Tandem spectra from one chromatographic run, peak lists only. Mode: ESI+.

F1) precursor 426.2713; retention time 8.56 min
LARGE (30-100%) at m/z 226.1144; 302.1737; 303.1549.
MEDIUM (10-30%) at m/z 105.0494; 225.0993; 227.1259; 301.2168.
SMALL (0-10%) at m/z 106.1372; 330.1749; 331.2150.

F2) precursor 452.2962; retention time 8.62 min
LARGE (30-100%) at m/z 434.3414; 435.4136.
MEDIUM (10-30%) at m/z 392.3150; 406.4632; 416.3820; 433.4226.
SMALL (0-10%) at m/z 239.1591; 393.3606; 394.2991; 420.4488.

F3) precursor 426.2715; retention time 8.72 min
LARGE (30-100%) at m/z 105.0702; 106.0735.
MEDIUM (10-30%) at m/z 107.0769.
SMALL (0-10%) at m/z 226.1327; 227.1364; 252.1482; 302.1645; 303.1678; 330.1977; 331.1980.

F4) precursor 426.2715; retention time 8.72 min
LARGE (30-100%) at m/z 302.1805; 303.1734.
MEDIUM (10-30%) at m/z 225.1656; 226.1506; 227.1353; 301.1807.
SMALL (0-10%) at m/z 105.0994; 330.2234; 331.2211; 409.3508.

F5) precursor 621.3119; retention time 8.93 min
LARGE (30-100%) at m/z 565.2492; 603.4996.
MEDIUM (10-30%) at m/z 561.3953; 602.5576.
SMALL (0-10%) at m/z 533.4974; 547.2725; 560.5324; 575.4566; 585.5590; 604.5055.

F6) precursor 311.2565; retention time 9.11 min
LARGE (30-100%) at m/z 151.2003; 268.2874; 293.1041.
MEDIUM (10-30%) at m/z 123.1439; 191.2389; 223.2093; 275.2712; 282.2625.
SMALL (0-10%) at m/z 127.1140; 251.2087.

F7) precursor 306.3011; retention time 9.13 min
LARGE (30-100%) at m/z 236.2348; 288.1753; 289.2237.
MEDIUM (10-30%) at m/z 137.1053; 243.0598; 246.0882; 260.2962.
SMALL (0-10%) at m/z 123.0780; 169.0685; 248.1252.

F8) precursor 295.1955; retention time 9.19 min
LARGE (30-100%) at m/z 277.1146.
MEDIUM (10-30%) at m/z 123.1497; 149.0979; 235.0977; 259.1146.
SMALL (0-10%) at m/z 179.1665; 193.1378; 237.2146; 249.1953; 278.2418.

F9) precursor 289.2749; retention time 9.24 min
LARGE (30-100%) at m/z 107.0585; 271.1577.
MEDIUM (10-30%) at m/z 161.1033; 191.2447; 205.1917; 219.1364; 231.1103; 247.1027; 261.3244.
SMALL (0-10%) at m/z 163.0984.

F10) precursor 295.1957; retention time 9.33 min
LARGE (30-100%) at m/z 277.1902.
MEDIUM (10-30%) at m/z 123.0987; 149.1218; 235.1999; 249.1255; 259.1777; 278.2069.
SMALL (0-10%) at m/z 137.1162; 237.2265; 253.2634.

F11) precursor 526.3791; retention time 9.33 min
LARGE (30-100%) at m/z 508.4141.
MEDIUM (10-30%) at m/z 184.0346; 185.0746; 507.4747.
SMALL (0-10%) at m/z 186.0276; 481.4318; 506.4134; 509.3831.

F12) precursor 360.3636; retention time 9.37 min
LARGE (30-100%) at m/z 268.2758.
MEDIUM (10-30%) at m/z 91.0629.
SMALL (0-10%) at m/z 315.1157; 342.3096; 343.2898.

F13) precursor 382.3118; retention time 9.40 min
LARGE (30-100%) at m/z 300.2115; 364.2964.
MEDIUM (10-30%) at m/z 322.2625; 346.3532; 365.3534.
SMALL (0-10%) at m/z 159.0306; 173.1108; 325.3005; 341.2746; 363.1772.

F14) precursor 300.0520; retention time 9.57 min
LARGE (30-100%) at m/z 268.3172; 282.2352.
MEDIUM (10-30%) at m/z 133.0433; 239.0543; 240.2237; 281.2228; 283.1266.
SMALL (0-10%) at m/z 212.1865; 264.2682; 270.3380.

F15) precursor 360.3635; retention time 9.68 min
LARGE (30-100%) at m/z 268.3170; 342.2576.
MEDIUM (10-30%) at m/z 315.2783; 343.1792.
SMALL (0-10%) at m/z 269.2844; 297.1030; 300.1774; 314.1780; 324.2452; 325.2877.

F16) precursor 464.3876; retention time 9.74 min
LARGE (30-100%) at m/z 446.3856.
MEDIUM (10-30%) at m/z 124.9684; 184.0209; 404.3339; 421.3006; 428.4186; 445.3999; 447.3178.
SMALL (0-10%) at m/z 376.4113; 429.4633.

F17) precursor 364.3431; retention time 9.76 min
LARGE (30-100%) at m/z 347.3013.
MEDIUM (10-30%) at m/z 272.2888; 290.3316; 346.3112.
SMALL (0-10%) at m/z 123.1565; 271.2474; 304.1963; 305.1710; 307.2453; 345.3793.

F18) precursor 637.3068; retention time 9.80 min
LARGE (30-100%) at m/z 581.2599.
MEDIUM (10-30%) at m/z 393.0697.
SMALL (0-10%) at m/z 271.2471; 337.0172; 363.1578; 413.0996; 449.1301; 469.0961; 525.2029; 619.2233.

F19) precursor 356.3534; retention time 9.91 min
LARGE (30-100%) at m/z 338.3210; 356.3481.
MEDIUM (10-30%) at m/z 296.3062; 297.0356; 339.2094.
SMALL (0-10%) at m/z 293.1502; 310.2319; 311.2558; 312.2724; 321.1429.

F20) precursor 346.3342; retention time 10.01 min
LARGE (30-100%) at m/z 254.2918; 271.3008; 272.2945.
MEDIUM (10-30%) at m/z 135.0879; 253.3124; 290.2790.
SMALL (0-10%) at m/z 81.0977; 111.1287; 149.1268; 328.2802.

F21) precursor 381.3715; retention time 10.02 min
LARGE (30-100%) at m/z 363.2630.
MEDIUM (10-30%) at m/z 321.2743; 345.2956.
SMALL (0-10%) at m/z 137.1342; 151.1323; 221.1322; 293.2142; 323.2660; 335.2648; 364.3085.

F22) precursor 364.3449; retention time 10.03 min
LARGE (30-100%) at m/z 272.2962; 290.2796; 346.3500.
MEDIUM (10-30%) at m/z 254.2677; 271.3279; 345.3687.
SMALL (0-10%) at m/z 103.1098; 252.2734; 253.3001.

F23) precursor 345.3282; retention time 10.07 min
LARGE (30-100%) at m/z 253.2487; 271.2505.
MEDIUM (10-30%) at m/z 252.2550; 270.3310; 289.2612; 327.2679.
SMALL (0-10%) at m/z 121.1330; 135.0754; 136.0457; 149.1331.

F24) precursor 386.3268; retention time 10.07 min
LARGE (30-100%) at m/z 297.2774; 298.2248; 325.3363; 326.3508; 369.3219.
MEDIUM (10-30%) at m/z 255.1012; 313.1814; 324.3450.
SMALL (0-10%) at m/z 327.2185; 331.2505.

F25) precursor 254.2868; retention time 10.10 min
LARGE (30-100%) at m/z 121.0728; 135.0387; 149.1062.
MEDIUM (10-30%) at m/z 100.1137; 122.1101; 136.1444; 137.1261; 150.1792; 163.2090; 236.1609.

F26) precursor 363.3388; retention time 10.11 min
LARGE (30-100%) at m/z 271.2711; 289.2684; 345.2903.
MEDIUM (10-30%) at m/z 253.2654; 344.3589.
SMALL (0-10%) at m/z 99.0473; 149.0238; 246.9763; 252.2819; 288.3287.

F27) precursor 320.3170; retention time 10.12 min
LARGE (30-100%) at m/z 302.2383; 303.2736.
MEDIUM (10-30%) at m/z 260.2129; 262.2112; 284.8795; 292.2713.
SMALL (0-10%) at m/z 97.0658; 138.1632; 151.1327; 221.1828.

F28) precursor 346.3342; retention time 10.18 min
LARGE (30-100%) at m/z 255.2784; 272.3057; 273.2837; 329.2234.
MEDIUM (10-30%) at m/z 123.0916; 135.0538; 149.1586; 151.1846; 254.3187; 291.2528.

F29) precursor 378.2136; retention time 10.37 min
LARGE (30-100%) at m/z 360.2127.
MEDIUM (10-30%) at m/z 99.0556; 123.0303; 318.3362; 342.1125; 361.3068.
SMALL (0-10%) at m/z 139.1144; 304.3798; 315.2105; 320.3380.

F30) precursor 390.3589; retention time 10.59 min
LARGE (30-100%) at m/z 109.1015; 113.0606; 123.0811; 123.1174; 124.0846; 151.0356; 313.1598; 372.2594; 372.3306; 372.3720.

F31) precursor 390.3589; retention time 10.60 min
LARGE (30-100%) at m/z 372.2968; 373.2605.
MEDIUM (10-30%) at m/z 330.1039; 332.2289; 344.3575; 345.2111.
SMALL (0-10%) at m/z 169.1684; 303.3745; 333.3127; 348.3646.

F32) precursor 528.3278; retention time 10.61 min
LARGE (30-100%) at m/z 131.0201; 225.0705; 301.0933; 510.1991.
MEDIUM (10-30%) at m/z 147.0356; 197.0766; 405.1956; 433.2277.
SMALL (0-10%) at m/z 209.0870; 511.3192.

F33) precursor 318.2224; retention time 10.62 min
LARGE (30-100%) at m/z 240.0658; 300.2324; 301.1234.
MEDIUM (10-30%) at m/z 113.1006; 169.0810; 255.1505; 258.1376; 260.1809; 283.2227; 299.1848.

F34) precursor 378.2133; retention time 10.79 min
LARGE (30-100%) at m/z 360.3233; 361.3184.
MEDIUM (10-30%) at m/z 359.6924.
SMALL (0-10%) at m/z 99.1076; 290.1534; 304.2841; 318.3811; 320.2546; 334.2083; 342.3279.

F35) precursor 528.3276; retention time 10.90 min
LARGE (30-100%) at m/z 131.0382; 197.0926; 225.0768; 301.1499; 405.2335.
MEDIUM (10-30%) at m/z 209.1127; 251.1587; 509.4341; 510.4202.
SMALL (0-10%) at m/z 466.4772.

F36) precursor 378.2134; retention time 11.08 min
LARGE (30-100%) at m/z 100.1125; 135.0811.
SMALL (0-10%) at m/z 123.0812; 360.2969.

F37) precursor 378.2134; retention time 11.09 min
LARGE (30-100%) at m/z 100.0979; 135.0339; 360.2698.
SMALL (0-10%) at m/z 123.0440; 248.0954; 318.1786; 319.2865; 320.3183; 342.2594; 361.2208.

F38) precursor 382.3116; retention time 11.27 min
LARGE (30-100%) at m/z 300.2091; 364.2628.
MEDIUM (10-30%) at m/z 322.0889; 323.2715; 346.1362; 365.3465.
SMALL (0-10%) at m/z 209.1934; 311.2984; 336.3097; 340.2954.

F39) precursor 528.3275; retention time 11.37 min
LARGE (30-100%) at m/z 131.0118; 197.0276; 225.0871; 251.0939; 301.1196; 405.2234.
MEDIUM (10-30%) at m/z 207.0318; 355.2163; 466.4442; 510.4163.

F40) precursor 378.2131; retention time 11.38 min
LARGE (30-100%) at m/z 135.0218; 360.2539.
MEDIUM (10-30%) at m/z 100.0723; 318.3734; 361.2669.
SMALL (0-10%) at m/z 123.0440; 332.2839; 342.2325; 350.3573; 359.3691.

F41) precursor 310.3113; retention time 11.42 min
LARGE (30-100%) at m/z 310.3076.
MEDIUM (10-30%) at m/z 128.0789; 142.0703; 156.0618; 170.2208; 184.2018; 198.1730; 212.0904; 247.2394; 268.1951.

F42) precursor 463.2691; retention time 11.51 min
LARGE (30-100%) at m/z 301.1169.
MEDIUM (10-30%) at m/z 351.1078; 445.3733.
SMALL (0-10%) at m/z 302.2015; 308.3647; 403.2423; 417.3460; 427.3977; 444.4048; 446.4360.

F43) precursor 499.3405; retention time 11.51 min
LARGE (30-100%) at m/z 481.3779.
MEDIUM (10-30%) at m/z 237.0036; 309.2054; 325.2092; 367.1911; 369.1039; 411.2680; 425.2990; 439.3127; 482.4627.

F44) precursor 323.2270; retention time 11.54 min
LARGE (30-100%) at m/z 305.1952.
MEDIUM (10-30%) at m/z 263.1339; 265.1739; 277.2078.
SMALL (0-10%) at m/z 123.0868; 179.1739; 235.1665; 249.2088; 287.2361; 306.1674.

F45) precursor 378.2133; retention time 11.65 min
LARGE (30-100%) at m/z 360.1819.
MEDIUM (10-30%) at m/z 97.1111; 123.1032; 135.0375; 318.2394; 361.2892.
SMALL (0-10%) at m/z 115.1135; 290.2583; 342.2549; 350.3022.

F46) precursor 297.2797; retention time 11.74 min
LARGE (30-100%) at m/z 279.2269.
MEDIUM (10-30%) at m/z 233.2634; 251.1490.
SMALL (0-10%) at m/z 123.0537; 137.1405; 209.1305; 237.2291; 239.1384; 261.2035; 280.1391.

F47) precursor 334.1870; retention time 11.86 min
LARGE (30-100%) at m/z 316.2530.
MEDIUM (10-30%) at m/z 101.1373; 149.1082; 171.1565; 274.2405; 288.3220; 289.1447; 317.3075.
SMALL (0-10%) at m/z 123.0128; 235.1927.

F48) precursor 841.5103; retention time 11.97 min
LARGE (30-100%) at m/z 581.4528; 823.6870.
MEDIUM (10-30%) at m/z 781.7525; 822.8513.
SMALL (0-10%) at m/z 767.5685; 779.6746; 783.6541; 797.6379; 805.5492; 807.6718.

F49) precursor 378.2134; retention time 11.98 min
LARGE (30-100%) at m/z 360.2246.
MEDIUM (10-30%) at m/z 123.1252; 318.1385; 320.3524; 342.3411; 361.3396.
SMALL (0-10%) at m/z 99.1172; 135.0841; 332.2977; 350.2723.

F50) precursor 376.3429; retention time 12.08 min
LARGE (30-100%) at m/z 358.2344.
MEDIUM (10-30%) at m/z 123.0793; 151.0938; 152.0640; 313.1441; 316.2307; 318.2878; 334.2689; 341.1499; 359.2462.

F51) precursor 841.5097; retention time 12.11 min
LARGE (30-100%) at m/z 581.4978.
MEDIUM (10-30%) at m/z 823.6745.
SMALL (0-10%) at m/z 582.2371; 683.1597; 753.6414; 779.8522; 781.6183; 805.7881; 822.8066; 824.6675.

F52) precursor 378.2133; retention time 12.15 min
LARGE (30-100%) at m/z 360.2766.
MEDIUM (10-30%) at m/z 318.2462; 361.2700.
SMALL (0-10%) at m/z 123.0534; 134.9894; 290.1571; 320.2261; 332.8554; 342.3097; 359.3678.

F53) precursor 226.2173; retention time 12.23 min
LARGE (30-100%) at m/z 136.1449; 138.1168; 150.0755; 166.1520; 192.2440; 193.1989; 208.2426; 209.1544.
MEDIUM (10-30%) at m/z 155.1897; 180.2235.

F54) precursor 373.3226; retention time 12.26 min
LARGE (30-100%) at m/z 129.0195; 130.0040; 147.0054; 243.0910; 259.1699; 260.2113; 261.1635.
MEDIUM (10-30%) at m/z 148.0194; 242.1140; 355.2912.

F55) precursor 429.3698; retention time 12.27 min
LARGE (30-100%) at m/z 121.1012; 123.0418; 123.0799; 137.1324; 159.1175; 163.1487; 209.0794; 223.0944; 359.0297; 411.3144.

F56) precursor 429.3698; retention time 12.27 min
LARGE (30-100%) at m/z 341.0211; 411.2706.
MEDIUM (10-30%) at m/z 205.1852; 297.1496; 369.1602; 371.2258; 393.3384; 395.3931; 412.2366.
SMALL (0-10%) at m/z 317.3250.

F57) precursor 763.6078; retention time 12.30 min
LARGE (30-100%) at m/z 184.0741.
MEDIUM (10-30%) at m/z 185.0773; 763.6105.
SMALL (0-10%) at m/z 195.1001; 245.0421; 253.1419; 255.1215; 403.4638; 445.4377; 453.0070.

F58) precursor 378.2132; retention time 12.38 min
LARGE (30-100%) at m/z 360.2219.
MEDIUM (10-30%) at m/z 318.1815; 320.2201; 342.2591; 361.2087.
SMALL (0-10%) at m/z 99.1215; 304.2436; 314.9427; 332.2587; 350.3327.

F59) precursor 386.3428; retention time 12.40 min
LARGE (30-100%) at m/z 304.2211; 341.2466; 368.3069; 369.2461.
MEDIUM (10-30%) at m/z 123.1549; 312.1522; 324.3884; 325.3941; 326.1927; 351.1770.

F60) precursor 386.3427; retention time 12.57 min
LARGE (30-100%) at m/z 304.2057; 368.2488; 369.2146.
MEDIUM (10-30%) at m/z 123.0889; 259.1279; 261.3048; 323.2640; 326.2392; 329.1806; 341.1761.

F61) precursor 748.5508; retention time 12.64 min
LARGE (30-100%) at m/z 184.0047; 730.6198.
MEDIUM (10-30%) at m/z 729.9421.
SMALL (0-10%) at m/z 512.4217; 685.6673; 687.6027; 688.5890; 712.6187; 729.0637; 731.6273.

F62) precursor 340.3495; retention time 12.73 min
LARGE (30-100%) at m/z 256.3191; 257.2787.
MEDIUM (10-30%) at m/z 258.2609.

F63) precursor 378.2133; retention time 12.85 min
LARGE (30-100%) at m/z 360.2752.
MEDIUM (10-30%) at m/z 97.1183; 123.0598; 290.2851; 318.1367; 361.2519.
SMALL (0-10%) at m/z 248.2225; 318.9727; 320.2763; 334.2899.

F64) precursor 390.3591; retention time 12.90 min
LARGE (30-100%) at m/z 118.0097; 123.0810; 123.1178; 163.1481; 169.0863; 269.2025; 363.3387; 372.2578; 372.2906; 372.3297.

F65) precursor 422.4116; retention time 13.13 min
LARGE (30-100%) at m/z 404.2997.
MEDIUM (10-30%) at m/z 362.2290; 376.3594; 386.3726; 405.3425.
SMALL (0-10%) at m/z 123.0947; 333.1621; 334.3826; 364.2205; 387.1867.

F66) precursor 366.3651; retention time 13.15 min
LARGE (30-100%) at m/z 366.3660.
SMALL (0-10%) at m/z 100.1124; 101.1157; 248.2457; 266.2572; 282.2802; 283.2834; 284.2865.

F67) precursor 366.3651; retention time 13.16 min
LARGE (30-100%) at m/z 100.1216; 101.1141; 248.2303; 266.2675; 282.2941; 283.2913; 284.2748.
MEDIUM (10-30%) at m/z 196.1001; 211.1754; 267.2790.

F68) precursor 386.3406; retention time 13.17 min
LARGE (30-100%) at m/z 341.3221; 368.3264; 369.3324.
MEDIUM (10-30%) at m/z 123.1449; 137.1569; 323.3148; 325.3595; 326.2431; 329.2883; 351.2523.

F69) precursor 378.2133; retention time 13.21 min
LARGE (30-100%) at m/z 95.0860; 97.0649; 99.0441; 100.1125; 109.1013; 123.0808; 135.0802; 360.2201; 360.2560; 360.2921.

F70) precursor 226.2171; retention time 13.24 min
LARGE (30-100%) at m/z 72.0696; 136.0903; 150.1481; 166.1332; 193.2373; 208.1506; 209.1405.
MEDIUM (10-30%) at m/z 155.1612; 192.1831; 194.1774.

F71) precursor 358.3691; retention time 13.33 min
LARGE (30-100%) at m/z 313.1955; 340.2699; 341.2492.
MEDIUM (10-30%) at m/z 295.1745; 297.3341; 298.1725; 301.0295; 322.2529; 323.1541; 339.2861.

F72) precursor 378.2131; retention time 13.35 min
LARGE (30-100%) at m/z 360.2413.
MEDIUM (10-30%) at m/z 318.2343; 361.2059.
SMALL (0-10%) at m/z 123.1312; 137.0435; 141.0837; 290.3299; 320.1978; 332.2937; 342.2898.

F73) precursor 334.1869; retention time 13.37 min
LARGE (30-100%) at m/z 316.2460.
MEDIUM (10-30%) at m/z 101.0370; 109.0655; 112.9548; 149.1134; 171.0909; 264.1185; 274.2189; 292.2798; 317.2625.

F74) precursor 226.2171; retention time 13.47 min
LARGE (30-100%) at m/z 86.0828; 100.0853; 136.0831; 150.0059; 155.1748; 166.1697; 193.1992; 208.1436; 209.1208.
MEDIUM (10-30%) at m/z 192.1764.

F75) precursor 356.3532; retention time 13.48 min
LARGE (30-100%) at m/z 338.1974; 356.3583.
MEDIUM (10-30%) at m/z 296.2916; 310.2597; 320.1947; 339.2380.
SMALL (0-10%) at m/z 268.2039; 297.2297; 311.1517; 314.3047.

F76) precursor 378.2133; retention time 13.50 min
LARGE (30-100%) at m/z 360.2836.
MEDIUM (10-30%) at m/z 123.0901; 318.2726; 336.2799; 342.1655; 359.4359; 361.2396.
SMALL (0-10%) at m/z 264.1472; 316.2536; 332.2884.

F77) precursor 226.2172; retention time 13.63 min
LARGE (30-100%) at m/z 72.0936; 136.0513; 150.1182; 166.1080; 180.1086; 192.2353; 193.2027; 194.1593; 208.1758; 209.1267.

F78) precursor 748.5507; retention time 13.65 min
LARGE (30-100%) at m/z 183.9767; 476.2800; 494.2791; 522.3214; 730.5507.
MEDIUM (10-30%) at m/z 504.2932; 729.6644.
SMALL (0-10%) at m/z 685.5415; 712.5764; 731.4825.

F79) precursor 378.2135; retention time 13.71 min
LARGE (30-100%) at m/z 360.2787.
MEDIUM (10-30%) at m/z 318.1502; 361.2314.
SMALL (0-10%) at m/z 264.2429; 320.3088; 332.4111; 336.1992; 342.3030; 343.2706; 359.2962.

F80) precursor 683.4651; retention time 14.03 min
LARGE (30-100%) at m/z 664.6025; 665.5390.
MEDIUM (10-30%) at m/z 502.5520; 609.5383; 623.5694; 625.3691; 637.4905; 639.5243; 647.7464; 666.5729.

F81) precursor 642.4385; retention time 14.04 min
LARGE (30-100%) at m/z 624.5898; 625.4336.
SMALL (0-10%) at m/z 505.5339; 519.3115; 554.3178; 582.5586; 596.7773; 598.5359; 606.6096; 623.6194.

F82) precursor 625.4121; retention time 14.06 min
LARGE (30-100%) at m/z 501.3025; 503.4226; 519.2539; 607.2961.
MEDIUM (10-30%) at m/z 339.2855; 340.2782.
SMALL (0-10%) at m/z 215.0155; 245.1244; 341.2820; 383.3523.

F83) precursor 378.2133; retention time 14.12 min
LARGE (30-100%) at m/z 360.2776.
MEDIUM (10-30%) at m/z 123.0694; 318.2863; 332.2868; 342.3200; 361.2787.
SMALL (0-10%) at m/z 97.1345; 136.9738; 350.3410; 359.3998.

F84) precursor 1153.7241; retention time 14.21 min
LARGE (30-100%) at m/z 753.5634; 791.3197; 849.4748; 911.8344; 954.0646; 1091.9191; 1109.7660; 1117.5472; 1135.5834; 1136.5526.

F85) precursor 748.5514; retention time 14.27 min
LARGE (30-100%) at m/z 183.9655; 730.5819.
MEDIUM (10-30%) at m/z 494.3448; 729.7144.
SMALL (0-10%) at m/z 364.2535; 496.3497; 522.2994; 688.5610; 712.7086; 731.5253.

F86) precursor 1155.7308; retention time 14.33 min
LARGE (30-100%) at m/z 1095.6884; 1137.8748.
MEDIUM (10-30%) at m/z 701.8287; 853.6655; 883.5880; 903.8159; 957.5469; 1007.9659; 1049.7605; 1138.8451.

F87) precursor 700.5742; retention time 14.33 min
LARGE (30-100%) at m/z 184.0741.
MEDIUM (10-30%) at m/z 264.2696.
SMALL (0-10%) at m/z 102.1284; 109.1019; 123.0807; 123.1173; 146.9824; 282.2816; 335.3719; 682.6110.

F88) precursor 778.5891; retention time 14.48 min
LARGE (30-100%) at m/z 183.9949.
MEDIUM (10-30%) at m/z 184.9911; 760.6096.
SMALL (0-10%) at m/z 185.9674; 637.6251; 718.5362; 742.5390; 743.8382; 759.8313; 761.7368.

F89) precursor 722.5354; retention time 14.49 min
LARGE (30-100%) at m/z 183.9996.
MEDIUM (10-30%) at m/z 704.6740; 705.4854.
SMALL (0-10%) at m/z 311.2418; 364.2573; 373.2969; 504.3146; 596.9205; 597.5648; 703.7150.

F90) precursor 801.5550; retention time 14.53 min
LARGE (30-100%) at m/z 184.0741; 618.5083.
MEDIUM (10-30%) at m/z 185.0776; 617.5036.
SMALL (0-10%) at m/z 146.9823; 229.8347; 543.4786; 615.4960; 616.5032; 742.5090.

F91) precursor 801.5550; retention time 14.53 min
LARGE (30-100%) at m/z 741.6765; 742.5381; 783.6143.
MEDIUM (10-30%) at m/z 183.9873; 219.1164; 739.8365; 765.6812; 782.5684; 784.5453.
SMALL (0-10%) at m/z 618.5678.

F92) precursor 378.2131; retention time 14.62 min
LARGE (30-100%) at m/z 360.3269.
MEDIUM (10-30%) at m/z 318.2516; 361.3714.
SMALL (0-10%) at m/z 97.1182; 115.1196; 123.1595; 248.0249; 342.3504; 346.3402; 359.3255.

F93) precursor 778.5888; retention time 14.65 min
LARGE (30-100%) at m/z 184.0112.
MEDIUM (10-30%) at m/z 184.9846; 760.6469.
SMALL (0-10%) at m/z 186.0228; 514.4564; 637.6727; 718.5514; 742.5955; 759.9880; 761.6437.

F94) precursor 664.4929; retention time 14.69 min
LARGE (30-100%) at m/z 184.0206; 608.4297.
MEDIUM (10-30%) at m/z 552.3660; 607.6525; 646.5459.
SMALL (0-10%) at m/z 283.2701; 551.4491; 606.8276; 609.0784; 645.6996.

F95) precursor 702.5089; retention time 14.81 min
LARGE (30-100%) at m/z 183.9875.
MEDIUM (10-30%) at m/z 683.6604; 684.6010.
SMALL (0-10%) at m/z 613.5986; 641.6309; 642.5715; 643.6005; 644.6211; 666.5439; 685.5761.

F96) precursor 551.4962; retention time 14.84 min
LARGE (30-100%) at m/z 237.1722; 238.1831; 239.1788; 240.2036; 265.2562.
MEDIUM (10-30%) at m/z 123.0533; 135.0424; 137.0889; 266.3186; 476.4904.

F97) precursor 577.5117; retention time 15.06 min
LARGE (30-100%) at m/z 237.1864; 238.2021; 265.2170; 266.2408; 322.3623; 502.5070.
MEDIUM (10-30%) at m/z 135.0715; 149.0946; 247.1663; 321.2992.

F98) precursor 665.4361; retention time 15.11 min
LARGE (30-100%) at m/z 184.0545; 609.4463; 647.5552.
MEDIUM (10-30%) at m/z 591.3797; 608.6921.
SMALL (0-10%) at m/z 185.0478; 552.4525; 553.3598; 605.0421; 607.7307.

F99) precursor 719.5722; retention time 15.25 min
LARGE (30-100%) at m/z 184.0186; 701.5930.
MEDIUM (10-30%) at m/z 700.7834.
SMALL (0-10%) at m/z 463.3168; 642.6047; 658.8129; 659.6082; 673.5565; 683.6021; 702.3853.

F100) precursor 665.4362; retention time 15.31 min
LARGE (30-100%) at m/z 609.3933; 647.4454.
MEDIUM (10-30%) at m/z 591.3569; 608.4868.
SMALL (0-10%) at m/z 184.0259; 552.4332; 553.3415; 610.0024; 623.2996; 648.4600.

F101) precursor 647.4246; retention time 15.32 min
LARGE (30-100%) at m/z 479.2622; 535.3125; 591.3672; 629.5739.
MEDIUM (10-30%) at m/z 423.1996; 628.5908.
SMALL (0-10%) at m/z 379.3065; 536.2688; 587.5776; 630.5924.

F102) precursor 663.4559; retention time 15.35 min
LARGE (30-100%) at m/z 184.0743; 495.2686; 496.2721; 552.3350; 608.3983.
MEDIUM (10-30%) at m/z 551.3318.
SMALL (0-10%) at m/z 363.1759; 439.2060; 440.2091; 607.3974.

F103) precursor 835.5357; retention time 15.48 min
LARGE (30-100%) at m/z 650.5460.
MEDIUM (10-30%) at m/z 649.5632; 817.6525.
SMALL (0-10%) at m/z 575.4840; 737.6924; 772.7089; 775.5003; 799.6987; 816.6199; 818.5617.

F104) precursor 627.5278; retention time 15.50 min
LARGE (30-100%) at m/z 339.3181; 340.3430; 341.3066.
SMALL (0-10%) at m/z 203.2391; 204.1812; 269.1745; 270.3178; 271.2179; 394.3269; 609.5468.

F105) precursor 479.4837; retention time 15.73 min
LARGE (30-100%) at m/z 109.0704; 123.0247; 125.0103; 151.1043; 193.1066; 443.3946; 461.3937.
MEDIUM (10-30%) at m/z 111.0729; 137.0529; 179.1344.

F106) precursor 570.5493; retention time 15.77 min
LARGE (30-100%) at m/z 225.1285; 272.2870.
MEDIUM (10-30%) at m/z 254.2653; 328.3232; 496.4623; 570.5576.
SMALL (0-10%) at m/z 135.0078; 149.1294; 271.3352; 552.4413.

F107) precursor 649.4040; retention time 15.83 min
LARGE (30-100%) at m/z 593.2453.
MEDIUM (10-30%) at m/z 537.2875.
SMALL (0-10%) at m/z 536.4368; 589.4908; 591.7770; 593.8484; 630.6423; 631.5263.

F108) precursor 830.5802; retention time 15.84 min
LARGE (30-100%) at m/z 812.0438; 812.7388.
MEDIUM (10-30%) at m/z 184.0499; 770.6684; 794.6856; 813.7827.
SMALL (0-10%) at m/z 742.8538; 743.5239; 772.6475; 784.8196.

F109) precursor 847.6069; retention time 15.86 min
LARGE (30-100%) at m/z 829.0189; 829.7829.
MEDIUM (10-30%) at m/z 694.0471; 717.4944; 759.7236; 784.8321; 787.7487; 801.7505; 811.9216; 821.8925.

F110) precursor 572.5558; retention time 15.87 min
LARGE (30-100%) at m/z 225.1955; 226.1800; 272.2668; 273.2757.
MEDIUM (10-30%) at m/z 135.0441; 254.1943; 328.2969; 329.3008; 497.5294.
SMALL (0-10%) at m/z 274.2740.

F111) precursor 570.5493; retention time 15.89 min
LARGE (30-100%) at m/z 225.1559; 272.2885.
MEDIUM (10-30%) at m/z 135.1058; 254.3184; 328.3939; 496.6023.
SMALL (0-10%) at m/z 121.1124; 137.1414; 149.0340; 158.1561.

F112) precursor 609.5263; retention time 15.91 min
LARGE (30-100%) at m/z 225.2362; 263.2288; 281.1176; 369.2957; 553.2514; 591.3292.
MEDIUM (10-30%) at m/z 141.0916; 155.0932; 169.1325; 367.3433.

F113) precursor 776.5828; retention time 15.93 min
LARGE (30-100%) at m/z 183.9964; 504.3493; 522.3207.
SMALL (0-10%) at m/z 717.5610; 757.9448; 758.6777.

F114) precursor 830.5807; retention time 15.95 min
LARGE (30-100%) at m/z 812.8159.
MEDIUM (10-30%) at m/z 570.6535; 794.7958; 812.1212; 813.7885.
SMALL (0-10%) at m/z 184.1506; 644.8430; 700.7092; 726.7243; 768.7768.

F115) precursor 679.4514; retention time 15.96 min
LARGE (30-100%) at m/z 184.0743; 511.2632; 567.3261.
MEDIUM (10-30%) at m/z 439.2054; 455.2011; 493.2527; 495.2683; 549.3154; 605.3787; 623.3887.

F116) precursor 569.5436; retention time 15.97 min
LARGE (30-100%) at m/z 225.1246; 272.2923.
MEDIUM (10-30%) at m/z 254.2649; 328.3284; 496.5688.
SMALL (0-10%) at m/z 121.0302; 123.0847; 135.1425; 149.0925; 207.2219.

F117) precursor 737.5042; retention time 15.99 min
LARGE (30-100%) at m/z 184.0155; 719.6109.
MEDIUM (10-30%) at m/z 380.2828; 677.5148; 718.6073; 720.5975.
SMALL (0-10%) at m/z 496.4234; 497.4225; 552.6826; 702.6534.

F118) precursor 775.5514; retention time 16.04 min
LARGE (30-100%) at m/z 184.0372; 757.6090.
MEDIUM (10-30%) at m/z 339.3615; 715.6315.
SMALL (0-10%) at m/z 390.4195; 603.5759; 634.5040; 713.6725; 739.5831; 758.3250.

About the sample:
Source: Homo sapiens
MS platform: LTQ Orbitrap Velos
Study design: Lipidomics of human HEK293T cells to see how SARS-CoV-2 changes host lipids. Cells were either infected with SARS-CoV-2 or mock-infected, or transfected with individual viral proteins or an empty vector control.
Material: cells
Treatment: mock infection
Strain: HEK293T-ACE2
Time: 24 h
Data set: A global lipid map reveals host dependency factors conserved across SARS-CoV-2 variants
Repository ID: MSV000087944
